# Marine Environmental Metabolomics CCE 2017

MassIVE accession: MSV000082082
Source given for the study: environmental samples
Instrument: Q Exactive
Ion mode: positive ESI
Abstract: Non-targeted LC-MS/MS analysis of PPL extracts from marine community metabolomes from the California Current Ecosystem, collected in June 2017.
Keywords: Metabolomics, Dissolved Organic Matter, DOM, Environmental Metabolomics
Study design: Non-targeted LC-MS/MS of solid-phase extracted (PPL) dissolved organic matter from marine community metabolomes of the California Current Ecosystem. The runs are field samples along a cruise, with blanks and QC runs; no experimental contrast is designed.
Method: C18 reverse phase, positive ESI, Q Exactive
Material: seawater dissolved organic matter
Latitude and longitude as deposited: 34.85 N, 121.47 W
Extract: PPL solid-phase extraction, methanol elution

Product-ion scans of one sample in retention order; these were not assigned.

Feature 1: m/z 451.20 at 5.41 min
strong (>30%): 107.0855 123.0805 137.0598 313.1432 323.1273 323.1632 327.1584 341.1756 351.1609 369.1707 387.1367 387.1882 389.1553 397.1646 415.1812 433.1479 433.1971 447.3483

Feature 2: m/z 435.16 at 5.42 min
strong (>30%): 435.1607
medium (5-30%): 109.0648 119.0852 195.1164 255.1391 283.1316 307.1308 325.1420 343.1526 353.1395 353.1757 371.1464 371.1914 389.1563 399.1370 399.1791 417.1461 417.1937

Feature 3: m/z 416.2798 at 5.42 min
strong (>30%): 398.2698 416.2821
medium (5-30%): 190.1592 274.2164
weak (<5%): 109.1013 138.1279 145.1014 162.1279 163.1357 176.1433 177.1513 178.1591 188.1434 218.1912 335.1481 363.1455 380.2597 381.1523

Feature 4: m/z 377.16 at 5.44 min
strong (>30%): 313.1432 359.1495 377.1593
medium (5-30%): 157.1015 171.1168 197.1325 211.1123 225.1271 239.1439 243.1384 253.1221 267.1382 271.1335 285.1489 295.1321 313.1798 331.1545 341.1391

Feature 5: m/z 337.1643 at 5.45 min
strong (>30%): 273.1484 291.1223 291.1588 301.1431 319.1544 337.1641
medium (5-30%): 171.1169 185.1325 203.1068 217.1224 227.1428 231.1379 245.1172 245.1543 255.1383 259.1331 273.1129 319.1178

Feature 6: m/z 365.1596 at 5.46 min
strong (>30%): 171.1169 241.1228 255.1380 259.1330 273.1483 283.1327 301.1433 319.1546 329.1384 347.1498 365.1589
medium (5-30%): 157.1016 203.1065 213.1277 287.1277 305.1385 329.1750 347.1871

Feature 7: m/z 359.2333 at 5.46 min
strong (>30%): 205.1340 359.2335
medium (5-30%): 85.0399 105.0700 107.0856 121.1013 122.0965 125.0709 133.1013 135.0806 146.0965 149.0963 160.1123 161.0963 164.1073 176.1071 178.1227 196.1334

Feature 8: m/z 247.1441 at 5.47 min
strong (>30%): 176.1071 202.1227 230.1177 247.1459
medium (5-30%): 131.0856 157.1015 159.1169 161.0833 174.0914 174.1277 187.1124 188.1069 204.1387
weak (<5%): 160.0755 187.1477 201.1266

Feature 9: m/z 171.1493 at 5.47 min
strong (>30%): 89.0710 171.1493
medium (5-30%): 83.0857

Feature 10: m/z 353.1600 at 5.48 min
strong (>30%): 119.0858 145.1013 173.0965 177.0913 187.1121 201.1276 215.1072 229.1225 243.1384 247.1334 261.1477 271.1325 275.1280 289.1431 307.1535 317.1384 335.1488 353.1589

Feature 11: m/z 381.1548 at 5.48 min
strong (>30%): 187.1119 213.1267 217.1225 231.1376 245.1174 255.1388 259.1328 273.1487 283.1326 287.1278 301.1429 305.1385 319.1544 329.1378 337.1304 337.1619 347.1493 365.1603

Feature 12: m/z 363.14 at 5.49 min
strong (>30%): 299.1638 317.1385 345.1331 345.1709 363.1427
medium (5-30%): 157.1017 197.1324 211.1120 213.1267 225.1278 229.1223 243.1381 257.1173 271.1329 299.1277 317.1754 327.1224 327.1596

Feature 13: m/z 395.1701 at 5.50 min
strong (>30%): 109.0649 173.0965 225.1286 229.1225 243.1377 267.1379 271.1328 285.1484 299.1276 303.1588 313.1432 331.1543 349.1655 359.1496 377.1594 395.1700
medium (5-30%): 257.1169 317.1385

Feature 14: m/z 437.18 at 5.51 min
strong (>30%): 309.1486 327.1590 355.1545 373.1655 401.1591 419.1725 437.1849
medium (5-30%): 107.0855 119.0856 147.0809 161.0962 177.0918 187.1117 313.1435 331.1546 341.1385 359.1491 391.1778

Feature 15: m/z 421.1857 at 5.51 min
strong (>30%): 339.1595 357.1703 385.1661 403.1804 421.1896
medium (5-30%): 107.0858 109.0650 119.0853 145.1014 157.1013 269.1534 297.1485 311.1641 315.1592 329.1381 357.1332 375.1406 403.1371

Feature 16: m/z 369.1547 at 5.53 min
strong (>30%): 109.0649 119.0858 145.1011 159.1171 161.0960 173.0961 217.1218 231.1379 241.1233 245.1178 259.1328 287.1277 291.1232 305.1379 323.1500 333.1332 333.1699 351.1421

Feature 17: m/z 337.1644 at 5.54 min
strong (>30%): 231.1383 255.1380 273.1486 291.1591 301.1431 319.1170 319.1547 337.1640
medium (5-30%): 159.1171 171.1172 185.1328 199.1117 217.1224 245.1171 245.1541 259.1328 273.1126 291.1227

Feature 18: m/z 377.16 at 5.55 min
strong (>30%): 359.1497 377.1592
medium (5-30%): 173.0964 211.1124 225.1279 243.1383 253.1223 267.1377 269.1537 271.1330 285.1485 295.1325 299.1276 313.1432 313.1793 331.1544 341.1390 359.1880

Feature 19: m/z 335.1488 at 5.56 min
strong (>30%): 243.1380 271.1326 289.1435 317.1386 335.1482
medium (5-30%): 145.1014 157.1013 173.0962 187.1121 211.1120 215.1071 225.1276 229.1224 253.1236 271.1685 299.1275 299.1636 317.1748

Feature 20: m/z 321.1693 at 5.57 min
strong (>30%): 121.1011 215.1432 229.1224 257.1175 257.1536 275.1279 275.1641 285.1485 303.1233 303.1588 321.1697
medium (5-30%): 119.0856 157.1014 159.1170 171.1171 187.1121 243.1379 261.1481

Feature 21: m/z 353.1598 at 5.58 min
strong (>30%): 119.0857 157.1012 159.1172 161.0965 201.1275 229.1228 243.1385 245.1535 247.1319 261.1478 271.1330 275.1282 289.1435 307.1541 317.1387 335.1491 353.1598
medium (5-30%): 187.1113

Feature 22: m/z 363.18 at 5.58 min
strong (>30%): 299.1277 299.1638 317.1385 317.1745 327.1587 345.1334 345.1706 363.1816
medium (5-30%): 143.0857 157.1013 173.0963 213.1272 229.1218 243.1384 253.1230 257.1541 271.1325 281.1534

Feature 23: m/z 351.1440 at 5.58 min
strong (>30%): 241.1225 259.1329 287.1277 287.1639 305.1381 315.1222 315.1590 333.1333 333.1702 351.1429
medium (5-30%): 157.1015 159.1172 171.1167 199.1121 217.1224 227.1068 245.1172 269.1523

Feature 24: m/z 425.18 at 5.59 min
strong (>30%): 107.0859 109.0649 135.0805 161.0967 173.0964 203.1070 215.1070 241.1229 297.1483 301.1431 319.1534 325.1441 343.1550 361.1653 371.1490 389.1607 407.1738 425.1776

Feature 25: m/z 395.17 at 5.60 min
strong (>30%): 151.0754 257.1541 271.1326 285.1484 303.1584 313.1430 331.1542 341.1386 349.1653 359.1493 377.1602 395.1687
medium (5-30%): 135.0803 157.1016 171.1171 229.1224 243.1380 295.1325

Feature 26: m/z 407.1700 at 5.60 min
strong (>30%): 343.1545 371.1489 389.1563 407.1710
medium (5-30%): 157.1016 173.0963 255.1380 283.1326 297.1479 301.1429 315.1591 325.1432 325.1809 329.1380 361.1335 361.1608 371.1876 389.1990

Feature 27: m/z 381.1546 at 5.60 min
strong (>30%): 159.1170 215.1066 229.1221 243.1381 257.1170 271.1329 289.1435 299.1276 299.1641 317.1386 317.1746 335.1485 345.1333 345.1708 363.1439 363.1815 381.1527
medium (5-30%): 187.1117

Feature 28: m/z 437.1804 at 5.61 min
strong (>30%): 327.1590 355.1546 373.1649 401.1558 419.1686 437.1820
medium (5-30%): 109.0647 119.0855 145.1011 157.1013 189.0910 241.1226 281.1531 309.1483 313.1436 341.1389 383.1453 391.1808

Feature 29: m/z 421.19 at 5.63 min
strong (>30%): 357.1707 385.1647 403.1786 421.1858
medium (5-30%): 123.0807 161.0969 269.1533 283.1327 297.1473 311.1637 315.1584 329.1710 339.1593 343.1546 357.1329 375.1386 375.1834 403.1361

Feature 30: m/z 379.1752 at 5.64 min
strong (>30%): 297.1479 315.1222 315.1588 333.1325 333.1701 343.1548 361.1271 361.1657 379.1754
medium (5-30%): 145.1013 157.1011 173.0960 241.1227 255.1386 269.1535 273.1485 287.1336 287.1642

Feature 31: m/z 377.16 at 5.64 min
strong (>30%): 359.1496 377.1594
medium (5-30%): 211.1123 225.1277 253.1233 257.1541 267.1385 269.1541 271.1328 285.1484 295.1325 313.1430 313.1794 315.1591 331.1545 341.1385 341.1760 359.1880

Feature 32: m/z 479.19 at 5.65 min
strong (>30%): 109.0648 397.1620 443.1646 447.3466 461.1830 479.1912
medium (5-30%): 83.0494 95.0492 107.0855 119.0857 121.0650 123.0807 133.1012 135.0806 145.1012 173.0964 189.0913 415.1752

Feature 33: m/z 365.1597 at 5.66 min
strong (>30%): 157.1012 171.1168 213.1270 241.1228 255.1383 273.1483 283.1328 287.1277 301.1429 301.1790 319.1540 329.1381 347.1494 347.1870 365.1593
medium (5-30%): 199.1117 259.1325 329.1753

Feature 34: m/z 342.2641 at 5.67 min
strong (>30%): 81.0700 86.0602 93.0700 95.0856 105.0700 107.0857 119.0855 121.1012 131.0857 133.1015 145.1014 147.1170 159.1171 175.1485 306.2422 307.1533 324.2533
medium (5-30%): 94.0652

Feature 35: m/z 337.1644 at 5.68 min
strong (>30%): 217.1225 231.1379 255.1378 273.1485 291.1589 301.1429 319.1544 337.1641
medium (5-30%): 171.1172 185.1326 203.1069 213.1280 227.1432 245.1172 245.1542 259.1328 291.1228 319.1169

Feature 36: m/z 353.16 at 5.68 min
strong (>30%): 119.0857 145.1015 159.1171 173.0963 201.1276 215.1433 229.1225 243.1380 247.1326 261.1479 271.1329 275.1283 289.1435 293.1382 307.1539 317.1384 335.1490 353.1593

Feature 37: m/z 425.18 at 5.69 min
strong (>30%): 107.0856 109.0650 119.0857 147.0804 187.1115 255.1390 269.1535 325.1431 329.1383 343.1542 347.1492 361.1651 365.1583 371.1489 389.1597 407.1700 407.2177 425.1806

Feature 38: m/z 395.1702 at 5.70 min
strong (>30%): 157.1014 243.1385 271.1327 285.1481 299.1275 303.1582 313.1429 317.1382 331.1540 341.1382 349.1653 359.1494 377.1599 395.1690
medium (5-30%): 173.0959 187.1120 225.1283 229.1218

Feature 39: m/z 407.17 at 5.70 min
strong (>30%): 343.1548 389.1575 407.1689
medium (5-30%): 109.0651 157.1019 171.1168 255.1379 279.1379 283.1331 297.1478 299.1641 315.1592 325.1436 343.1911 347.1503 361.1667 371.1462 371.1911

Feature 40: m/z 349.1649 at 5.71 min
strong (>30%): 257.1533 285.1483 303.1588 313.1430 331.1542 349.1644
medium (5-30%): 157.1015 197.1326 225.1280 239.1435 243.1380 267.1729 271.1327 285.1844 289.1435 303.1220 313.1797 331.1170

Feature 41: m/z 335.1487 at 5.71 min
strong (>30%): 271.1327 289.1432 317.1386 335.1481
medium (5-30%): 157.1014 159.1170 171.1169 215.1071 229.1221 243.1377 245.1540 253.1224 271.1689 275.1279 299.1276 299.1638 317.0980 317.1751

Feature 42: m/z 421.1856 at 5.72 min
strong (>30%): 403.1788 421.1866
medium (5-30%): 119.0856 145.1015 173.0962 215.1069 255.1381 297.1479 311.1640 315.1592 329.1431 339.1596 357.1703 375.1406 375.1860 385.1643 403.1360 403.2560

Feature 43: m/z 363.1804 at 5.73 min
strong (>30%): 299.1277 299.1638 317.1387 345.1706 363.1799
medium (5-30%): 145.1012 157.1016 225.1275 229.1223 243.1379 257.1530 271.1337 271.1664 281.1535 285.1492 317.1747 327.1591 345.1335

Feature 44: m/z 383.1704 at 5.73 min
strong (>30%): 107.0858 109.0647 145.1011 149.0965 173.0959 187.1120 189.0914 191.1069 219.1015 255.1381 259.1330 273.1486 301.1427 319.1534 329.1381 337.1654 347.1495 365.1606

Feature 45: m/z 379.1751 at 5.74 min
strong (>30%): 269.1535 297.1481 315.1586 343.1545 361.1651 379.1745
medium (5-30%): 171.1169 227.1436 241.1226 255.1382 273.1488 287.1275 287.1638 301.1436 315.1220 333.1329 333.1702 361.1277

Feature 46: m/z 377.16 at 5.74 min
strong (>30%): 359.1493 377.1587
medium (5-30%): 157.1016 171.1170 225.1268 243.1381 253.1221 267.1382 269.1534 271.1327 285.1487 295.1326 313.1433 313.1795 331.1544 341.1386 341.1753 359.1868

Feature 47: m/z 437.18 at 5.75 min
strong (>30%): 267.1376 327.1590 355.1539 373.1649 401.1544 419.1688 437.1783
medium (5-30%): 109.0647 123.0804 133.1013 281.1529 295.1325 309.1478 313.1427 359.1479 383.1449 391.1765 401.1973

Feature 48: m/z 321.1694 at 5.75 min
strong (>30%): 229.1227 257.1535 275.1640 285.1480 303.1227 303.1586 321.1696
medium (5-30%): 145.1013 157.1013 159.1169 171.1168 173.0963 175.1122 187.1482 215.1082 215.1434 257.1177 275.1280

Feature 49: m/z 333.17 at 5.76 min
strong (>30%): 269.1536 283.1081 287.1640 297.1480 315.1592 333.1697
medium (5-30%): 107.0856 157.1011 171.1174 173.0964 213.1275 227.1425 241.0973 241.1227 241.1587 269.1177 287.1287 315.1230

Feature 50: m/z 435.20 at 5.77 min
strong (>30%): 109.0648 119.0855 135.0802 159.1166 225.1288 311.1637 325.1431 325.1802 329.1390 343.1548 353.1754 371.1422 371.1910 389.1533 399.1333 399.1840 417.1534 417.2019

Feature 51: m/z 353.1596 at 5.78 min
strong (>30%): 145.1012 173.0962 187.1120 201.1270 215.1068 229.1228 243.1379 247.1327 261.1481 271.1328 275.1278 289.1432 307.1538 317.1381 335.1487 353.1585
medium (5-30%): 293.1368 317.1746

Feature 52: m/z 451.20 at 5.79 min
strong (>30%): 83.0493 107.0857 109.0649 119.0855 173.0963 253.1223 341.1761 351.1600 355.1538 369.1703 387.1369 387.1834 397.1611 405.1931 415.1788 433.1885 447.3469 451.2040

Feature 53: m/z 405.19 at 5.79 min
strong (>30%): 323.1632 341.1371 341.1742 387.1364 387.1875 405.1916
medium (5-30%): 107.0855 241.1219 267.1372 269.1521 281.1526 295.1318 313.1422 323.1263 343.1534 359.1479 369.1280 369.1733

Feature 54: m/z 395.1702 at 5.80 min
strong (>30%): 243.1384 271.1331 285.1484 303.1584 313.1429 317.1384 331.1542 349.1657 359.1492 377.1599 395.1682
medium (5-30%): 157.1012 159.1171 229.1223 257.1537 267.1377 289.1432 341.1385

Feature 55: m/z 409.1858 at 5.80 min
strong (>30%): 109.0648 183.1164 215.1071 229.1221 243.1386 271.1328 285.1481 299.1636 317.1747 327.1592 331.1534 345.1325 345.1707 355.1541 363.1828 373.1663 391.1366 391.1772

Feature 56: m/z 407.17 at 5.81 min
strong (>30%): 343.1547 389.1577 407.1687
medium (5-30%): 119.0857 145.1013 189.0911 255.1385 269.1535 283.1337 297.1484 301.1430 315.1591 325.1434 343.1919 361.1652 371.1461 371.1908 389.1996

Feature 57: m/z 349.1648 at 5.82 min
strong (>30%): 257.1535 285.1487 303.1587 313.1434 331.1543 349.1648
medium (5-30%): 157.1015 171.1170 197.1326 211.1480 215.1069 225.1278 239.1431 243.1378 267.1380 289.1435 303.1216 331.1170

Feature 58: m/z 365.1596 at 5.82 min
strong (>30%): 255.1382 259.1330 273.1484 283.1327 301.1428 301.1790 319.1544 329.1381 329.1754 347.1494 347.1863 365.1586
medium (5-30%): 157.1014 171.1169 213.1280 241.1229 257.1544 287.1277

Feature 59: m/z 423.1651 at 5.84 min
strong (>30%): 109.0650 119.0858 135.0804 173.0964 225.1286 253.1233 281.1532 285.1479 313.1429 341.1382 341.1733 359.1492 359.1857 377.1584 387.1391 387.1831 405.1473 405.2022

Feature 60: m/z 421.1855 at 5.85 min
strong (>30%): 403.1824 421.1866
medium (5-30%): 107.0857 119.0855 145.1013 157.1015 297.1483 311.1641 315.1586 325.1126 329.1383 329.1750 339.1599 343.1236 357.1704 375.1829 385.1707 403.1374

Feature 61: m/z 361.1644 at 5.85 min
strong (>30%): 343.1545 361.1640
medium (5-30%): 95.0856 133.1017 145.1009 157.1013 161.0964 171.1179 183.1173 227.1435 241.1224 255.1376 269.1541 279.1378 297.1484 315.1588 325.1433 343.1931

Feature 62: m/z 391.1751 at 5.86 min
strong (>30%): 105.0700 119.0858 137.0597 171.1173 227.1068 241.1221 269.1175 283.1326 301.1430 311.1268 311.1635 329.1379 329.1751 347.1496 357.1343 357.1707 375.1435 375.1813

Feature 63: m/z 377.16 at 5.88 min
strong (>30%): 313.1428 359.1488 377.1580
medium (5-30%): 157.1016 173.0958 183.1171 197.1324 225.1284 257.1532 267.1375 271.1330 285.1485 295.1320 313.1791 331.1539 341.1386 341.1759 359.1866

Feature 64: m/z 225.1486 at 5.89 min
strong (>30%): 85.0285 123.1169 207.1381
medium (5-30%): 107.0856 121.1012 125.0961 149.0963 151.0755 167.1068 225.1487
weak (<5%): 81.0701 139.1117 141.0910

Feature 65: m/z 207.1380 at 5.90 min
strong (>30%): 85.0285 123.1169 207.1379
medium (5-30%): 105.0700 119.0856 123.0806 133.1012 147.0806 147.1168 149.0963 151.0754 161.0962 161.1326 166.1228 175.0390 189.0546 189.0906 189.1273

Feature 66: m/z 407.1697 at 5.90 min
strong (>30%): 389.1550 407.1692
medium (5-30%): 183.1169 255.1379 269.1524 297.1481 297.1843 301.1423 315.1588 325.1436 325.1802 329.1386 343.1543 343.1916 361.1649 371.1448 371.1910 389.1976

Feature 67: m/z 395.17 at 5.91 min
strong (>30%): 243.1382 271.1328 285.1485 303.1584 313.1431 317.1388 331.1541 349.1650 359.1492 377.1599 395.1685
medium (5-30%): 107.0856 145.1011 157.1017 173.0958 187.1122 257.1533 289.1437

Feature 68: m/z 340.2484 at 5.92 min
strong (>30%): 81.0701 82.0653 86.0602 105.0699 112.0758 131.0857 145.1013 147.1169 157.1014 173.1326 292.2269 304.2269 317.1127 322.2376 340.2517
medium (5-30%): 93.0699 133.1013 159.1169

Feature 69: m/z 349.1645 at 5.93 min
strong (>30%): 136.0759 285.1485 303.1591 313.1432 331.1542 349.1651
medium (5-30%): 119.0855 157.1013 171.1168 183.1171 197.1324 229.1219 239.1430 243.1376 257.1535 271.1326 331.1167 331.1912

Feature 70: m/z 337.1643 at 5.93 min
strong (>30%): 213.1276 231.1382 245.1539 255.1385 273.1486 291.1590 301.1430 319.1544 337.1644
medium (5-30%): 145.1014 159.1170 171.1172 185.1326 199.1117 203.1066 217.1223 227.1436 259.1325

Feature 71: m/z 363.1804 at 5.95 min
strong (>30%): 299.1640 327.1596 345.1332 345.1704 363.1799
medium (5-30%): 119.0858 157.1015 171.1170 187.1122 239.1432 257.1537 271.1334 271.1694 281.1535 285.1482 299.1280 317.1385 317.1751

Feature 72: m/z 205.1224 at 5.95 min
strong (>30%): 205.1223
medium (5-30%): 131.0856 145.1013 159.1171 163.1117 177.1273 187.1118
weak (<5%): 93.0699 105.0700 107.0855 117.0699 119.0855 121.1016 135.1170 145.0650 147.0804 159.0809 177.0911

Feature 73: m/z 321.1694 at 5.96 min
strong (>30%): 257.1538 275.1279 275.1640 285.1483 303.1227 303.1587 321.1692
medium (5-30%): 171.1171 173.0960 173.1325 174.0916 201.1278 215.1072 215.1432 229.1221 243.1384 257.1171 261.1474

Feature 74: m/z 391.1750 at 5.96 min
strong (>30%): 119.0856 171.1171 241.1230 255.1381 269.1202 269.1512 283.1324 283.1638 301.1431 311.1273 311.1639 329.1381 329.1748 347.1492 357.1330 357.1703 375.1433 375.1811
